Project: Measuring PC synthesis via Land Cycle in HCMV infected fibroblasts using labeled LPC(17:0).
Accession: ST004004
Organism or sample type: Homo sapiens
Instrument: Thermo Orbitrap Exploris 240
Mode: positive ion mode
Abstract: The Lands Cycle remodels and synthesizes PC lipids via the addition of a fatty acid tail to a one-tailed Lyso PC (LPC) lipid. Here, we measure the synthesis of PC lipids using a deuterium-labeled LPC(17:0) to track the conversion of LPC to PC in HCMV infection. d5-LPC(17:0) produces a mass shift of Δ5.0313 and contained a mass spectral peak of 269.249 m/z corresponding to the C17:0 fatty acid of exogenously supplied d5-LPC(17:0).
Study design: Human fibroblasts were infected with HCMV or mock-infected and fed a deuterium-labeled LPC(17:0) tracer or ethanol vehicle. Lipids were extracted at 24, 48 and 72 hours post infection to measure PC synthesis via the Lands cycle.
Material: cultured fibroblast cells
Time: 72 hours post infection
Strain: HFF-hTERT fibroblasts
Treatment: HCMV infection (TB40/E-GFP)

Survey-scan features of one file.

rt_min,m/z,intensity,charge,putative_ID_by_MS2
7.47,1549.1927,3.2e6,1,
7.47,581.5615,2.5e6,-,
7.47,823.6011,2.3e6,-,
7.47,1533.2375,2.3e6,-,
7.47,706.5739,2.2e6,1,
7.47,1554.2240,2.1e6,1,
7.47,1561.1919,1.8e6,1,
7.47,1494.1448,1.8e6,-,
7.47,1523.1751,1.7e6,1,
7.47,792.5904,1.6e6,1,
7.47,1545.1619,1.6e6,-,
7.47,1566.2269,1.5e6,1,
7.47,1436.0703,1.4e6,1,
7.47,722.5635,1.3e6,-,
7.47,1490.1221,1.3e6,1,
7.47,1502.1151,1.3e6,-,
7.47,582.5499,1.2e6,-,
7.47,1500.1811,1.2e6,-,
7.48,663.4540,8.0e6,1,
7.48,828.6351,3.4e6,-,
7.48,1505.1316,1.7e6,1,
7.49,1530.2244,1.5e7,1,
7.49,1478.1144,3.6e6,1,
7.49,741.5247,1.6e6,-,
7.49,1441.0996,1.6e6,-,
7.49,1548.1821,1.2e6,-,
7.50,1526.1972,1.7e7,1,
7.50,712.5284,4.9e6,1,C40H75NO7P+
7.50,1522.1702,3.6e6,-,
7.50,680.4806,1.7e6,-,
7.51,744.5900,7.2e6,-,
7.51,827.6320,5.5e6,-,
7.51,774.0926,1.9e6,-,
7.51,240.2685,1.3e6,-,
7.52,782.5664,1.0e7,-,C42H82NNaO8P+
7.52,1265.8453,5.6e6,1,
7.52,769.6277,3.8e6,-,
7.52,768.5903,3.8e6,1,
7.52,1516.1508,2.0e6,-,
7.52,1156.8976,1.3e6,-,
7.53,750.5434,9.9e6,1,
7.53,745.6212,4.6e6,1,
7.53,822.6010,2.5e6,-,
7.53,1359.8498,1.4e6,1,
7.54,688.5270,6.0e6,1,C38H74NO7P [M+H]+
7.54,1337.8680,2.1e6,1,
7.56,1120.7729,1.3e6,-,
7.57,744.5541,4.3e7,1,
7.57,1509.1623,2.5e6,1,
7.57,1504.1309,1.5e6,-,
7.57,502.2924,1.2e6,-,
7.58,1546.1773,1.8e6,1,
7.58,1531.1486,1.6e6,-,
7.59,792.5546,3.6e6,1,C45H79NO8P+
7.59,706.5385,1.6e6,1,
7.60,786.6004,2.6e8,1,
7.60,791.6316,6.2e7,1,
7.60,808.5826,7.0e6,-,
7.60,730.5747,5.0e6,1,C41H81NO7P+
7.60,1551.2096,3.6e6,1,
7.60,795.6089,3.6e6,-,
7.60,834.6002,3.0e6,1,
7.60,818.6056,1.5e6,-,
7.61,540.5349,5.3e6,1,
7.61,756.5896,1.4e6,1,
7.61,1530.1448,1.3e6,-,
7.62,762.5451,1.1e7,1,
7.62,784.5257,1.3e6,-,
7.64,768.5539,1.8e7,1,
7.64,809.5856,3.7e6,-,
7.64,714.5433,3.3e6,1,C40H77NO7P+
7.64,790.5328,1.4e6,-,C43H78NNaO8P+
7.65,748.5852,4.5e7,1,
7.65,753.6166,3.9e7,1,
7.65,793.6380,8.5e6,1,
7.65,794.6055,6.9e6,-,
7.66,810.6004,1.5e7,1,C46H85NO8P+
7.66,815.6315,3.0e6,1,
7.67,732.5900,2.1e7,1,
7.67,738.5435,1.8e7,1,
7.67,268.2999,5.1e6,1,
7.68,534.5242,8.8e6,1,C35H68NO2+
7.68,552.5348,4.4e6,1,Cer 35:1;O2; C35H69NO3 [M+H]+
7.69,756.5540,1.1e7,1,C42H79NO8P+
7.70,591.5344,1.6e6,1,
7.70,748.6416,1.2e6,-,
7.71,732.5538,6.3e7,1,C40H79NO8P+
7.71,803.6317,4.5e7,1,
7.71,737.5852,2.3e7,1,
7.71,798.6004,1.7e7,1,
7.71,764.6401,8.9e6,-,
7.71,758.6058,8.1e6,-,C43H84NO7P [M+H]+
7.71,754.5359,4.2e6,1,
7.71,797.6527,2.8e6,1,
7.71,794.5692,2.7e6,1,C45H81NO8P+
7.71,1511.1790,2.4e6,1,
7.71,1108.7726,2.2e6,1,
7.71,1539.2125,1.6e6,1,
7.71,1548.1922,1.5e6,-,
7.72,806.6056,1.7e6,-,
7.72,1507.1558,1.4e6,1,
7.74,537.5352,7.2e6,1,C34H69N2O2+
7.74,747.6366,2.7e6,-,C42H87N2O6P [M+H]+
7.74,638.6552,1.9e6,1,
7.74,748.5270,1.4e6,-,
7.75,779.6316,7.1e8,1,
7.75,774.6007,4.1e8,1,
7.75,778.6257,2.8e7,-,
7.75,726.5433,1.5e7,1,
7.75,720.5901,1.1e7,1,C40H83NO7P+
7.75,796.5824,8.8e6,1,
7.75,764.5590,8.6e6,1,
7.75,1553.2253,7.0e6,1,
7.75,1558.2567,6.5e6,1,
7.75,610.1840,4.8e6,1,
7.75,782.6055,4.3e6,1,
7.75,836.6157,3.8e6,1,
7.75,759.6091,3.7e6,-,
7.75,824.6163,3.5e6,-,
7.75,1549.1973,1.7e6,1,
7.75,1565.2244,1.7e6,1,
7.75,1481.1683,1.6e6,1,
7.75,1505.1651,1.3e6,1,
7.76,702.5432,2.1e7,1,
7.76,1134.7867,8.1e6,1,
7.78,614.5353,8.4e6,1,C36H68O6 [M+NH4]+
7.78,1156.7686,3.3e6,1,
7.78,724.5255,2.1e6,1,C39H76NNaO7P+
7.79,698.6294,4.1e6,1,
7.79,759.6378,4.0e6,1,C43H88N2O6P+
7.79,829.6472,2.7e6,1,
7.80,802.6200,9.4e6,-,
7.80,745.5934,2.8e6,-,
7.81,704.5559,3.0e6,1,
7.81,766.5755,2.3e6,1,
7.82,568.5662,3.3e6,1,
7.82,254.2842,2.0e6,1,
7.82,720.5541,1.8e6,1,
7.85,728.5591,4.8e6,1,
7.86,800.6161,3.6e7,1,
7.86,812.6162,1.4e7,-,C46H86NO8P [M+H]+
7.86,554.5505,9.2e6,1,
7.86,771.6090,2.7e6,-,
7.86,776.5603,2.3e6,1,C45H79NO7P+
7.86,822.5981,1.8e6,1,C45H86NNaO8P+
7.89,670.5979,1.4e7,1,
7.89,397.3313,6.1e6,1,C24H45O4+
7.89,591.4593,3.5e6,1,
7.89,628.5510,2.1e6,1,
7.90,586.5040,2.3e7,1,C34H64O6 [M+NH4]+
7.90,425.3625,6.6e6,1,C26H49O4+
7.91,752.5594,6.4e6,1,
7.91,656.5823,3.0e6,1,
7.91,1361.8640,2.0e6,1,
7.91,792.5509,1.7e6,1,
7.92,746.6057,5.2e7,1,
7.92,767.6320,4.7e7,1,
7.92,762.6007,3.4e7,1,
7.92,805.6475,2.7e7,1,
7.92,770.5694,1.3e7,1,
7.92,813.6194,8.4e6,-,
7.92,785.6527,7.2e6,1,SM 40:2;O2; C45H89N2O6P [M+H]+
7.92,817.6475,6.5e6,-,
7.92,770.6055,5.4e6,-,
7.92,548.5398,4.6e6,1,C36H70NO2+
7.92,566.5506,2.4e6,1,Cer 36:1;O2; C36H71NO3 [M+H]+
7.92,1122.7870,2.2e6,1,
7.92,1339.8825,1.5e6,1,
7.92,369.2999,1.4e6,1,C22H41O4+
7.92,1136.8023,1.4e6,1,
7.93,746.5701,2.6e7,1,
7.94,768.5519,4.1e6,1,
7.94,609.5928,2.6e6,1,C38H77N2O3+
7.94,1144.7690,1.4e6,1,
7.97,740.5590,7.2e6,1,C42H79NO7P+
7.97,972.7342,3.2e6,1,Hex2Cer 42:2;O2; C54H101NO13 [M+H]+
7.98,811.6684,1.4e7,1,SM 42:3;O2; C47H91N2O6P [M+H]+
7.98,761.6525,1.9e6,1,
7.98,994.7159,1.8e6,1,
7.98,762.5429,1.5e6,1,
7.99,716.5589,1.1e7,1,C40H78NO7P [M+H]+
7.99,772.6213,8.7e6,1,C44H87NO7P+
7.99,796.6211,4.6e6,1,
7.99,838.6319,3.4e6,1,
7.99,778.5754,1.5e6,-,
8.00,788.6162,1.4e8,1,PC 36:1; C44H86NO8P [M+H]+
8.00,793.6475,5.6e7,1,
8.00,810.5984,7.3e6,-,C44H86NNaO8P+
8.00,738.5411,2.2e6,1,C40H78NNaO7P+
8.00,827.6330,1.6e6,-,
8.03,811.6019,3.5e6,-,
8.05,718.5737,2.6e6,1,
8.05,766.5755,2.1e6,-,
8.06,734.6058,4.8e6,1,
8.06,784.5850,3.6e6,1,
8.06,818.6491,3.4e6,-,
8.06,796.6631,2.9e6,1,
8.06,773.6536,2.7e6,1,C44H90N2O6P+
8.10,754.5747,6.1e6,1,
8.10,568.5663,2.8e6,1,Cer 36:0;O2; C36H73NO3 [M+H]+
8.10,776.5576,1.6e6,1,C43H80NNaO7P+
8.10,821.6476,1.2e6,1,
8.13,814.6319,1.8e7,1,C46H88NO8P [M+H]+
8.13,799.6685,1.4e7,1,C46H91N2O6P [M+H]+
8.13,819.6633,5.5e6,1,
8.13,826.6320,2.2e6,-,C47H89NO8P+
8.13,784.6213,2.2e6,1,C45H87NO7P+
8.14,684.2030,3.2e6,1,
8.14,742.5734,1.5e6,1,
8.15,1136.8024,5.3e6,1,
8.15,756.5891,2.0e6,1,
8.16,1158.7841,3.5e6,1,
8.18,760.6215,1.1e7,1,PC O-35:1; C43H86NO7P [M+H]+
8.18,831.6634,3.1e6,-,
8.20,663.4536,9.2e7,1,
8.20,764.5743,4.7e7,1,
8.20,680.4802,2.3e7,1,
8.20,750.5587,1.5e7,1,
8.20,722.5274,5.0e6,1,
8.20,1342.9265,4.9e6,1,
8.20,736.5430,2.1e6,1,
8.20,707.4910,1.9e6,1,
8.21,685.4355,6.0e6,1,
8.22,730.5746,4.5e6,1,C41H81NO7P+
8.23,565.5666,1.0e7,1,C36H73N2O2+
8.23,784.6663,3.3e6,1,
8.23,806.6490,2.9e6,-,
8.23,666.6870,2.3e6,1,
8.26,610.5405,2.3e6,1,
8.26,694.6345,1.9e6,1,
8.26,732.5890,1.9e6,1,
8.26,825.6847,1.3e6,1,
8.26,615.4961,1.3e6,1,
8.27,798.6008,2.1e6,1,C45H85NO8P+
8.28,810.6818,9.1e6,1,HexCer 42:2;O2; C48H91NO8 [M+H]+
8.28,832.6638,8.5e6,1,
8.28,911.8024,1.7e6,1,
8.28,840.6476,1.7e6,1,
8.28,792.6718,1.5e6,1,
8.29,787.6687,1.2e7,1,
8.29,802.6323,1.1e7,1,
8.29,807.6635,9.6e6,1,
8.29,801.6844,6.1e6,1,
8.29,798.6370,1.7e6,1,PC O-38:3; C46H88NO7P [M+H]+
8.32,768.5903,2.6e6,1,
8.33,835.6658,5.4e6,1,
8.33,598.5405,2.7e6,1,DG 33:1; C36H68O5 [M+NH4]+
8.33,682.6345,2.4e6,1,
8.33,603.4959,1.8e6,1,
8.33,563.5032,1.3e6,1,
8.36,813.6843,4.6e7,1,SM 42:2;O2; C47H93N2O6P [M+H]+
8.36,748.6215,3.1e6,1,C42H87NO7P+
8.36,828.6477,2.8e6,1,
8.36,974.7500,2.5e6,1,Hex2Cer 42:1;O2; C54H103NO13 [M+H]+
8.36,996.7317,1.7e6,1,
8.39,596.5977,5.2e6,1,C38H78NO3+
8.40,614.5354,1.5e7,1,
8.40,619.4907,3.6e6,1,
8.40,425.3626,3.1e6,1,C26H49O4+
8.42,698.6294,1.2e7,1,
8.42,684.6140,2.8e6,1,
8.42,453.3938,2.6e6,1,C28H53O4+
8.42,656.5825,1.6e6,1,
8.43,744.5903,1.5e6,1,
8.44,624.5562,2.2e6,1,DG 35:2; C38H70O5 [M+NH4]+
8.44,834.6814,1.4e6,-,
8.44,708.6502,1.4e6,1,
8.45,798.6819,5.6e6,1,HexCer 41:1;O2; C47H91NO8 [M+H]+
8.45,642.5664,5.3e6,1,C38H76NO6+
8.45,820.6637,4.8e6,1,
8.45,726.6608,3.9e6,1,
8.45,774.6371,2.9e6,1,C44H88NO7P [M+H]+
8.49,551.5033,6.0e6,1,C35H67O4+
8.49,670.6344,3.6e6,1,
8.49,824.6978,3.1e6,1,
8.49,591.4959,3.1e6,1,
8.49,586.5405,2.5e6,1,DG 32:0; C35H68O5 [M+NH4]+
8.49,789.6845,2.0e6,1,C45H93N2O6P [M+H]+
8.50,846.6796,2.7e6,1,
8.50,816.6486,2.3e6,1,
8.53,758.2220,4.2e6,1,
8.53,662.6084,1.4e6,1,C42H80NO4+
8.54,801.6842,9.6e6,1,
8.54,815.6994,6.9e6,1,
8.56,617.5875,3.8e6,1,
8.56,701.6815,2.3e6,1,
8.57,612.5563,6.9e6,1,DG 34:1; C37H70O5 [M+NH4]+
8.57,696.6502,4.5e6,1,
8.57,617.5116,4.4e6,1,
8.57,577.5190,3.4e6,1,C37H69O4+
8.57,622.5429,2.3e6,1,
8.57,582.5503,1.4e6,1,
8.59,646.6134,3.1e6,1,C42H79NO3 [M+H]+
8.60,827.6999,4.9e6,1,
8.60,628.6027,3.1e6,1,C42H78NO2+
8.60,822.6804,1.8e6,1,
8.60,800.6977,1.6e6,-,
8.60,668.5957,1.2e6,1,
8.65,842.6634,1.3e6,1,
8.67,812.6975,8.4e6,1,HexCer 42:1;O2; C48H93NO8 [M+H]+
8.67,834.6794,7.0e6,1,
8.68,638.5719,2.0e6,1,
8.70,600.5562,5.2e6,1,DG 33:0; C36H70O5 [M+NH4]+
8.70,684.6502,4.0e6,1,
8.70,605.5116,3.7e6,1,
8.70,565.5190,3.3e6,1,C36H69O4+
8.70,616.6027,2.0e6,1,C41H78NO2+
8.70,634.6133,1.8e6,1,Cer 41:2;O2; C41H79NO3 [M+H]+
8.71,593.5980,2.7e6,1,C38H77N2O2+
8.73,803.7000,2.3e6,1,
8.77,829.7156,1.9e6,1,
8.77,837.6812,1.8e6,1,
8.78,815.7000,1.2e7,1,
8.79,631.6031,2.4e6,1,
8.79,715.6973,1.5e6,1,
8.80,626.5719,4.4e6,1,DG 35:1; C38H72O5 [M+NH4]+
8.80,631.5273,2.9e6,1,
8.80,710.6660,2.8e6,1,
8.80,636.5587,1.4e6,1,
8.81,591.5348,1.5e6,1,C38H71O4+
8.81,836.6958,1.3e6,-,
8.85,841.7158,1.3e6,1,SM 44:2;O2; C49H97N2O6P [M+H]+
8.87,604.6028,3.4e6,1,
8.87,622.6134,2.9e6,1,Cer 40:1;O2; C40H79NO3 [M+H]+
8.88,826.7132,2.2e6,1,
8.88,848.6951,2.0e6,1,
8.88,644.5952,1.4e6,1,
8.90,642.5667,8.6e6,1,C38H76NO6+
8.90,726.6607,6.6e6,1,
8.90,647.5221,1.8e6,1,
8.90,712.6452,1.3e6,1,
8.91,832.2406,3.1e6,1,
8.93,648.6288,1.4e7,1,Cer 42:2;O2; C42H81NO3 [M+H]+
8.93,630.6182,1.2e7,1,C42H80NO2+
8.93,670.6126,4.2e6,1,
8.93,749.7495,4.1e6,1,
8.93,327.2894,2.0e6,1,
8.94,624.6289,2.0e6,1,
8.95,1267.1489,1.2e6,1,
8.96,579.5345,4.0e7,1,C37H71O4+
8.96,614.5717,1.8e7,1,
8.96,698.6657,1.7e7,1,
8.96,1216.0652,4.0e6,1,
8.96,684.6501,2.6e6,1,
8.97,619.5270,1.6e7,1,
8.97,341.3050,2.2e6,1,C21H41O3+
8.97,656.6186,1.9e6,1,
8.97,313.2737,1.5e6,1,C19H37O3+
9.04,640.5876,2.5e6,1,DG 36:1; C39H74O5 [M+NH4]+
9.04,645.5429,1.7e6,1,
9.05,754.6923,2.1e6,1,C46H92NO6+
9.05,724.6816,1.8e6,1,
9.07,670.5977,3.0e6,1,C40H80NO6+
9.07,605.5506,1.3e6,1,
9.10,650.6447,2.7e6,1,C42H84NO3+
9.11,618.6184,2.9e6,1,C41H80NO2+
9.11,636.6290,2.7e6,1,Cer 41:1;O2; C41H81NO3 [M+H]+
9.11,658.6109,1.4e6,1,
9.15,765.6167,3.6e6,1,
9.15,779.6324,3.4e6,1,
9.15,760.5856,2.4e6,1,C42H82NO8P [M+H]+
9.15,774.6011,2.0e6,1,
9.15,551.5398,1.9e6,1,
9.15,591.5324,1.9e6,1,
9.15,569.5505,1.7e6,1,C36H73O4+
9.15,662.6449,1.5e6,1,Cer 43:2;O2; C43H83NO3 [M+H]+
9.15,786.6011,1.2e6,1,PC 36:2; C44H84NO8P [M+H]+
9.24,906.2595,1.3e6,1,
9.25,638.6448,2.2e6,1,
9.33,650.6446,9.0e6,1,Cer 42:1;O2; C42H83NO3 [M+H]+
9.33,632.6339,8.6e6,1,C42H82NO2+
9.33,672.6266,4.0e6,1,
9.33,751.7653,3.2e6,1,
9.39,583.5662,1.2e6,1,
9.41,670.5978,6.8e6,1,
9.41,754.6919,4.4e6,1,C46H92NO6+
9.42,1272.1277,1.1e7,1,
9.42,341.3050,9.4e6,1,C21H41O3+
9.42,663.5323,1.3e6,1,
9.43,607.5656,8.7e7,1,
9.43,642.6028,5.6e7,1,
9.43,726.6968,4.4e7,1,
9.43,647.5582,2.4e7,1,
9.43,712.6813,7.5e6,1,
9.43,684.6499,5.3e6,1,
9.43,1267.1725,3.6e6,1,
9.43,698.6654,2.3e6,1,
9.43,625.5765,1.7e6,1,
9.43,669.6137,1.6e6,-,
9.43,715.5462,1.6e6,1,
9.43,770.7041,1.3e6,1,
9.48,652.6601,2.7e6,1,
9.64,698.6296,1.8e6,1,C42H84NO6+
9.67,647.4590,1.4e6,1,
9.88,698.6295,3.0e6,1,
9.88,782.7234,2.1e6,1,C48H96NO6+
9.95,647.4588,4.2e6,1,
10.34,726.6608,1.5e6,1,C44H88NO6+
11.29,880.7177,5.1e6,1,
11.29,964.8110,3.1e6,1,
